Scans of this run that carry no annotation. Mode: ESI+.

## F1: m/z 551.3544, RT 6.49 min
> 50 %: 551.3532. 5–20 %: 184.0755. ≤ 5 %: 104.1101	125.0041	155.0717	171.0672	185.0835	199.0981	258.1100	287.1441	367.3246	369.3342	425.2062	465.2465.

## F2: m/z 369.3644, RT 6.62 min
> 50 %: 336.3352. 20–50 %: 337.3384. 5–20 %: 307.3090	308.3128	369.3654.

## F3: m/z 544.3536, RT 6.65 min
> 50 %: 104.1104	184.0747. 20–50 %: 125.0025	544.3503. 5–20 %: 185.0803	508.3719. ≤ 5 %: 105.1155	124.9759	181.0259.

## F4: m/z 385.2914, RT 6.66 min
> 50 %: 385.2881. 5–20 %: 175.1497	184.0690	213.1564	227.1013	350.3471	351.3574	352.3604	383.3520. ≤ 5 %: 104.0803	109.0723	109.1089	117.0612	119.0376	127.0811	131.0808	137.0625	137.1314	145.1061	147.1165	155.0876	179.1065	193.1199	224.1266	228.1007	239.0650	259.1529	292.1620	294.2691	321.3240	322.3396	326.9776	330.2648	338.3222	350.2791	365.3265.

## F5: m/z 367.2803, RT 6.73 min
> 50 %: 336.3364. 20–50 %: 365.3328	367.2752. 5–20 %: 307.3077	337.3397	364.3296. ≤ 5 %: 139.0766	184.0771	266.2763	308.3137	338.3461	365.2699.

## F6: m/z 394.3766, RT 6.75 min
> 50 %: 362.3490	394.3791. 20–50 %: 184.0730	363.3549. 5–20 %: 95.0876	98.9857	109.1056	147.1201	169.0937	183.0928	199.1429	264.2697	293.3040	320.3326	321.3264	333.3256	345.2647	357.2864	363.3087	392.2420. ≤ 5 %: 119.0771	126.0287	155.0203	157.1042	159.1186	163.1617	191.1770	212.0888	239.1863	285.1915	317.2935	346.2670	361.3283	362.2686	375.2618	391.3527.

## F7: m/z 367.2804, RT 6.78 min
> 50 %: 367.2790. 20–50 %: 336.3347. 5–20 %: 307.3115	337.3405	364.3231	365.3296. ≤ 5 %: 107.0867	109.0654	109.1050	126.0243	126.0651	127.0769	133.1044	137.9794	139.0816	153.0743	157.1035	159.1219	171.1163	175.1199	184.0709	195.1224	209.1226	245.2367	254.2723	264.2830	266.2794	294.3099	295.3147	308.3074	319.2710	334.2894	336.2105	336.2588	338.3490	365.2738.

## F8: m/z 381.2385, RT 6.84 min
> 50 %: 350.3528. 20–50 %: 379.3501	381.2407. 5–20 %: 107.0919	119.0866	129.0662	131.0859	143.0846	145.1015	149.0998	159.1147	161.1363	165.0884	169.1032	171.1180	174.1312	184.0720	205.1570	209.1414	268.3038	307.3119	321.2917	321.3239	327.0744	328.2310	333.2917	336.3156	336.3687	347.2536	350.2346	350.2941	351.3524	362.3069	378.3132	378.3463	379.2819.

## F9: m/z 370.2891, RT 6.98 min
> 50 %: 184.0754. 20–50 %: 137.0617	305.2033	336.3325. 5–20 %: 95.0947	96.0912	125.0040	147.1207	149.0989	161.0938	161.1333	181.1292	231.2167	259.2071	277.2184	290.2516	306.2136	324.2206	324.3586	337.3424	368.2769	368.3652. ≤ 5 %: 104.0747	108.0857	119.0854	129.0741	133.1009	151.1201	163.1032	165.0955	179.1484	187.1463	191.1445	193.1236	269.3017	323.2163.

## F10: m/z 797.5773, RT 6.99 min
> 50 %: 184.0747	614.5129. 20–50 %: 615.5187. 5–20 %: 185.0767	204.0873	383.2527	391.2468	419.2769	435.3227	462.3154	487.3120	487.3511	616.5240	738.5059	797.5821. ≤ 5 %: 125.0029	136.0782	337.2611	355.2831	379.2631	380.3388	381.2846	399.3005	429.2684	433.3170	441.3020	488.3401	596.5192	614.3726	615.4206	739.5154	795.4994.

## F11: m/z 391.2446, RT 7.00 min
> 50 %: 391.2405. 5–20 %: 121.1047	147.1222	184.0701	362.3589. ≤ 5 %: 95.0888	107.0699	112.0536	126.0239	135.0857	137.0517	145.1063	150.0547	189.1677	197.1380	203.1820	253.1938	292.3006	303.1459	310.3059	320.3010	320.3320	338.3036	344.2674	347.3088	349.2914	350.3375	358.2625	361.3521	362.3191	372.3703	375.3004	388.3056	389.2440	389.2811	389.3887.

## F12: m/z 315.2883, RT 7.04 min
> 50 %: 256.2634. 20–50 %: 311.1961. 5–20 %: 95.0925	97.1049	105.0686	107.0911	109.1060	111.1266	117.0691	119.0874	131.0731	131.0891	133.1069	134.0797	135.1146	142.0731	145.1040	155.0846	169.1022	183.1171	185.1323	187.0937	189.1248	189.1701	201.1623	211.1483	239.1647	256.2192	257.2660	293.1685	297.2658. ≤ 5 %: 148.0554	243.2093	267.2082	298.2179	300.2187.

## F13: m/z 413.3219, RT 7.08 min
> 50 %: 413.3181. 5–20 %: 184.0775	227.1059	411.2427	411.3141. ≤ 5 %: 95.0877	115.0388	129.0560	131.0926	143.0908	145.0981	147.9982	159.1089	166.0703	171.0806	174.0728	175.1132	183.1170	185.1256	189.0906	197.1033	209.1393	242.1207	255.1728	266.2842	284.1621	288.2281	312.2895	318.2035	329.2037	340.3204	347.2741	363.2717	381.2326	384.2491	399.3341.

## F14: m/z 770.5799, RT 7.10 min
> 50 %: 184.0749. 20–50 %: 290.2471. 5–20 %: 181.1600	273.2226	278.2449	291.2353	300.2853	308.2596	337.2708	383.3148	413.3246	441.3230	457.3291	572.4990	590.5165. ≤ 5 %: 255.2129	261.2202	272.2395	282.2801	369.2986	392.3535	414.3253	458.3202	573.5042	591.5177.

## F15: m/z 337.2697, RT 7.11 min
> 50 %: 337.2706. 5–20 %: 97.0957	113.0685	137.0622	264.2787	303.2216	305.2231	306.2233. ≤ 5 %: 109.1054	111.0889	125.0424	129.0802	130.0888	141.0687	146.0391	161.1198	168.1008	177.1619	185.0955	189.1357	207.0958	261.0766	274.0941	276.2634	293.2608	296.2964	320.2626	335.2543	335.3183.

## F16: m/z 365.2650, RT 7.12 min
> 50 %: 365.2641. 20–50 %: 157.1056	363.2839. 5–20 %: 109.0962	129.0670	145.1001	209.1258	322.3115	336.3337	345.3400	347.3014. ≤ 5 %: 112.0815	131.0878	137.0974	139.0819	159.1234	166.0903	181.1036	183.1211	195.1191	199.1486	211.1433	213.1628	215.1851	223.1371	225.1636	251.0508	263.1875	305.2597	305.3040	317.2899	345.2470	346.2498	346.2747	348.3121	363.2078.

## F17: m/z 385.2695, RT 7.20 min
> 50 %: 184.0748	385.2663. 20–50 %: 145.0999	159.1187	365.3091	367.3377	383.2592	383.3116. 5–20 %: 95.0911	105.0735	109.1016	120.0808	121.1047	131.0894	133.1051	134.1086	135.1180	147.1102	149.1256	151.1088	157.1088	161.1308	171.1212	174.0297	175.1456	183.1148	187.1461	189.1209	199.1483	213.1635	233.2230	234.1436	241.2044	255.1751	255.2097	383.2361.

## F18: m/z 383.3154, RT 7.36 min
> 50 %: 159.1185	383.3136. 20–50 %: 145.1042	157.1043	184.0746	253.1990. 5–20 %: 107.0895	109.1077	119.0907	121.1067	129.0690	131.0893	133.1086	135.1167	146.1027	147.1198	149.1370	160.1277	161.1341	171.1149	173.1186	183.1212	185.1388	195.0986	205.1909	209.1351	211.1370	213.1626	219.2161	225.1634	336.3236	338.2911	363.3029	364.2989	365.3248	381.2849.

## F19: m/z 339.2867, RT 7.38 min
> 50 %: 320.2944	339.2881. 20–50 %: 100.0808	321.2942. 5–20 %: 95.0896	109.1055	112.0794	124.0767	138.0932	152.1111	166.1253	292.2959	294.2768	302.2815. ≤ 5 %: 96.0827	107.0934	110.0981	117.0737	123.0852	128.0550	131.0878	135.0822	135.1210	140.1137	149.1234	180.1436	194.1574	208.1705	256.2577	282.2810	293.3087	322.2990	337.2434.

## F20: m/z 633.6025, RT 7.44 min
> 50 %: 184.0755	317.3039. 20–50 %: 331.2224	339.2851	353.2287	631.4529. 5–20 %: 125.0002	125.1379	151.0814	155.1865	157.1041	159.1163	166.9758	184.0264	185.0760	187.1200	213.1136	215.1836	226.2663	242.2068	264.2706	299.3038	313.1658	313.2040	318.2694	318.3024	319.2293	320.2716	321.2861	336.3162	354.2281	375.2123	378.3278	630.3967	631.3806	631.5051.

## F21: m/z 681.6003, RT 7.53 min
> 50 %: 365.3013. 20–50 %: 339.2860	366.3034. 5–20 %: 340.2875. ≤ 5 %: 335.2537	336.2605	363.2883	367.3078.

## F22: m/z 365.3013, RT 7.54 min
> 50 %: 365.3047. 5–20 %: 140.0754	157.1051	195.1224	346.2774	346.3012	347.3119	363.3015. ≤ 5 %: 100.0808	105.0723	109.1027	123.1198	124.0754	139.0600	140.0535	142.0674	145.1082	159.1201	168.1055	180.1375	191.1458	196.1276	213.1652	265.1836	309.1879	318.3069	333.2834	334.2746	336.2787	336.3227	339.2115	345.2849	348.3256	349.2765	349.3208	363.2542.

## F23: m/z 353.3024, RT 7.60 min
> 50 %: 334.3080. 20–50 %: 100.0799	312.2919	351.2873. 5–20 %: 95.0917	107.0859	110.1016	112.0753	123.1220	133.8390	136.0783	138.0937	140.1101	141.0785	151.1233	153.0323	154.1186	178.0319	180.1395	182.0983	183.1800	184.0785	209.1186	210.1748	228.1930	257.2074	264.2310	285.0012	306.3110	308.2778	316.2940	323.3088	334.2518	335.2975	336.3115	351.2550.

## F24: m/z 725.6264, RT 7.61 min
> 50 %: 383.3109. 20–50 %: 365.3016	384.3167. 5–20 %: 184.0748	366.3034. ≤ 5 %: 381.2966	385.3103	387.2600.

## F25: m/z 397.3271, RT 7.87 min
> 50 %: 397.3267. 5–20 %: 145.1077	184.0729	395.3030. ≤ 5 %: 95.0752	105.0654	109.1069	113.0731	115.0374	121.0851	131.0881	133.1000	135.1136	137.1369	141.0121	157.1063	159.1205	173.0880	173.1024	183.1090	189.1236	191.1064	197.1416	217.1640	253.1930	255.1658	264.2646	321.2611	337.2842	357.3357	363.2752	364.2171	364.3094	378.3382	381.3211	395.2563.

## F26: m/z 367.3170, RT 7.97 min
> 50 %: 367.3159. 20–50 %: 348.3256. 5–20 %: 95.0911	100.0792	105.0729	107.0851	119.0881	133.1040	138.0938	145.1039	147.1193	152.1116	157.1045	159.1196	161.1323	349.3276. ≤ 5 %: 109.1036	121.1055	131.0885	135.1210	139.0737	143.0843	149.1302	160.1251	166.1243	173.1368	174.1415	180.1358	185.1349	187.0871	187.1539	199.1513	201.1669	284.2916	320.3248	365.3198.

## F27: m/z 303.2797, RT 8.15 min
> 50 %: 303.2774. 20–50 %: 95.0640	107.0642	135.0936. 5–20 %: 120.0885	121.0779	122.0790	136.1005	149.1088	163.1174	164.1387	177.1461	191.1553	205.1678	219.1874	233.2009	261.2387. ≤ 5 %: 96.0692	108.9975	111.0561	134.0992	162.1214	170.0872	178.1379	179.0831	188.1460	191.1141	192.1481	193.1803	194.1676	205.1433	220.1814	230.2550	233.1666	262.2300	276.2726.

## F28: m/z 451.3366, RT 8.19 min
> 50 %: 451.3365. 5–20 %: 239.1623. ≤ 5 %: 142.0849	151.1497	181.1501	184.0710	189.0132	229.0300	235.1633	240.1654	241.1610	280.2966	295.1740	301.1324	306.3091	336.3520	340.3195	364.3531	368.2884	373.3030	392.3146	413.2570	416.2894	419.3010	419.3558	420.3678	436.3672	448.3569	448.4061	449.2966	449.3526.

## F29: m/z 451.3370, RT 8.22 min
> 50 %: 451.3350. 5–20 %: 184.0788	239.1623	413.2643. ≤ 5 %: 97.0705	127.0806	140.0803	161.0121	176.1164	198.1508	203.1456	207.0299	208.2108	212.1044	235.1517	239.1115	267.1136	294.3168	301.1380	341.3101	358.3125	361.3146	364.3187	392.3091	413.2206	416.3331	418.3579	419.3029	419.3575	431.3558	433.3815	448.3104	448.3612	449.2398	449.3290	449.3611.

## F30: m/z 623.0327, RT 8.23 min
> 50 %: 477.9874	540.0059	623.0344. 20–50 %: 393.9702	455.9847	475.9923	558.0175. 5–20 %: 184.0767	236.1779	254.1888	269.9410	287.9510	289.9441	309.9531	331.9513	349.9612	351.9636	352.9480	413.9763	415.9723	457.9873	478.9816	541.0063	620.4184	620.4498	621.4234	621.4737. ≤ 5 %: 168.0045	247.9301	290.9245	333.9503	539.8912	559.0313	602.0322	620.5171	621.5235.

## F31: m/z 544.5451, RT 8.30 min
> 50 %: 544.5430. 20–50 %: 271.2623. 5–20 %: 272.2656	542.5340. ≤ 5 %: 184.0771	273.2682	282.2832	300.2914	514.4726	515.4653	515.4998	541.5416	542.4161.

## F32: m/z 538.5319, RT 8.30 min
> 50 %: 538.5339. 5–20 %: 271.2637. ≤ 5 %: 103.0832	104.1128	121.1070	135.1156	181.1262	184.0713	224.2402	240.2667	252.2728	264.2652	270.2446	271.2046	272.2687	282.2783	283.2765	284.2979	298.2756	299.2774	300.2826	311.2949	312.2811	342.3200	369.3353	495.2978	496.3098	522.3826	535.4103	536.5123.

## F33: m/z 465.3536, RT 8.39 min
> 50 %: 465.3533. 5–20 %: 107.0813	121.1003	133.0945	147.1171	151.0743	151.1561	180.0690	184.0573	184.0806	239.1655	253.1788	322.3441	368.3521	417.3727	425.3356	436.3180	438.3716	444.3481	445.3815	450.3933	462.2863	462.3839	463.3060	463.3438. ≤ 5 %: 95.0696	113.0080	139.0757	238.0899	294.3246	308.3068	322.2820	369.3207	423.3176	425.3076	430.3212.

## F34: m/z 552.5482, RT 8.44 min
> 50 %: 552.5472. ≤ 5 %: 95.0876	158.1058	177.0896	184.0769	226.2542	252.2662	254.2620	258.2218	264.2688	265.2693	266.2712	271.2632	282.2795	284.2820	285.2707	298.2719	383.3105	421.2912	421.3322	440.3140	440.3496	441.3549	506.4968	507.5202	518.4916	534.4089	534.5328	536.5027	549.4195	549.5241	549.5726	550.3828	550.4327	550.5292	550.5650.

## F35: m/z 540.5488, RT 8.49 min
> 50 %: 540.5484. 5–20 %: 538.5351. ≤ 5 %: 264.2692	282.2828	522.5153.

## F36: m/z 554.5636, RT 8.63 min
> 50 %: 554.5630. 5–20 %: 552.5479.

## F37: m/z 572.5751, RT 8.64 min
> 50 %: 572.5729. 5–20 %: 569.5712	570.5641. ≤ 5 %: 105.0763	119.0841	255.2038	272.2440	273.2224	274.2605	280.2754	284.2968	290.2445	542.4440	542.4951	543.4843	554.4159	569.4627	570.4290.

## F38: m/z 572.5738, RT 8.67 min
> 50 %: 572.5745. 5–20 %: 570.5615. ≤ 5 %: 107.0934	131.0902	184.0764	185.0876	210.1552	255.2110	272.2377	273.0976	273.2184	280.2624	282.2649	284.2997	291.2582	316.2959	500.5160	528.5602	529.5331	537.4590	540.4760	542.4748	542.5115	543.4666	543.5162	543.5682	544.4711	544.5332	553.3943	557.5211	569.4220	569.4634	569.5234	569.5762	570.4011	570.4767.

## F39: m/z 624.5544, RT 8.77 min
> 50 %: 622.0281. 20–50 %: 290.2488. 5–20 %: 148.1147	164.1442	272.2362	273.2268	284.2950	291.2499	308.2594	393.9706	477.9840	540.0053	558.0208	623.0327. ≤ 5 %: 136.1149	278.2445	331.9539	475.9900	556.5078	574.5189.

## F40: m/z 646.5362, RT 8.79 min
> 50 %: 646.5386. 5–20 %: 264.2715	518.4187	519.4150	644.5063	644.5512	644.5999. ≤ 5 %: 126.0716	145.0685	181.1639	237.2235	238.2260	250.1843	267.2584	282.2718	290.2558	291.2310	295.2413	337.2754	350.3035	362.2809	378.3100	389.2276	410.3463	611.4682	611.5488	614.5718	615.5660	616.5247	616.5613	617.5613	628.5718	629.5359	642.5848	643.4866	643.5933.

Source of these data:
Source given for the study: animalia
Acquired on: maXis
Preparation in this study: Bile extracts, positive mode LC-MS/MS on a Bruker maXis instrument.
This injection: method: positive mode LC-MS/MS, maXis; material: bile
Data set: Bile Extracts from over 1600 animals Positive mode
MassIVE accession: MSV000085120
